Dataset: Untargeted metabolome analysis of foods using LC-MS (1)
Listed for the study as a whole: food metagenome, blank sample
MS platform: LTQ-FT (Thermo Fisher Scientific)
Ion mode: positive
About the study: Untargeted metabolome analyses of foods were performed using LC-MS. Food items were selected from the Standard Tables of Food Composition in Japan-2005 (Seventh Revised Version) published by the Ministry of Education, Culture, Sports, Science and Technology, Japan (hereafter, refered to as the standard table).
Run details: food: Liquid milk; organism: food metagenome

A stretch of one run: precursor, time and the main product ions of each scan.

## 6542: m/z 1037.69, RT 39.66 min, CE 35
1021.3396 100
1005.0378 33
1018.4062 9
1022.5002 6
983.6179 4
810.5564 3

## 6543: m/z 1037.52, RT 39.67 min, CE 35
1021.3582 100
1005.0681 30
810.1462 7
1018.5543 6
1022.7520 6
983.5088 4
1017.9261 3

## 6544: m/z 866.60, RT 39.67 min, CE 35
854.7297 100
852.9335 79
810.5829 60
809.9467 42
662.1791 35
710.6120 32
776.5883 29
834.6367 28
747.9503 25
722.1961 24

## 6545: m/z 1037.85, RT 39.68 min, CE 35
1021.4709 100
1005.1611 29
1018.5975 8
983.6488 4
1020.8420 3

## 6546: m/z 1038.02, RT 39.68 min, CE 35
1021.4907 100
1005.1641 31
810.2098 5
1020.8727 4
1018.6498 4
983.7686 4

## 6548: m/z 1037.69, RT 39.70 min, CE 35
1021.3883 100
1005.1024 30
1018.2524 9
983.4670 5
1015.6841 5
810.2760 4
1022.6219 4
1002.2174 4

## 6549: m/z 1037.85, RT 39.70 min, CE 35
1021.4286 100
1005.0149 24
1018.4807 7
983.4395 6
810.6426 5
1022.5850 3

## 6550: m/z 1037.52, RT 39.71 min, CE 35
1021.3093 100
1005.0063 31
1022.3617 9
1018.2896 6
810.3506 6
983.4496 4
1001.9939 4

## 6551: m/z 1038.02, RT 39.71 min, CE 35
1021.4539 100
1005.1464 24
1018.5431 10
983.6053 7
1022.5876 5
810.2166 4

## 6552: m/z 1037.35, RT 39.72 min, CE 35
1021.2614 100
1004.9092 27
1018.1953 9
983.3782 4
809.9825 3

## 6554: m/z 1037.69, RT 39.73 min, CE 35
1021.3882 100
1005.0795 26
1018.4592 8
810.3344 4
1022.7799 3
1002.3964 3

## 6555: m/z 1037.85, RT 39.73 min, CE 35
1021.4249 100
1005.1017 37
1018.3621 6
1002.3330 6
983.6364 6
1022.3557 5
810.2515 4
1016.1654 3
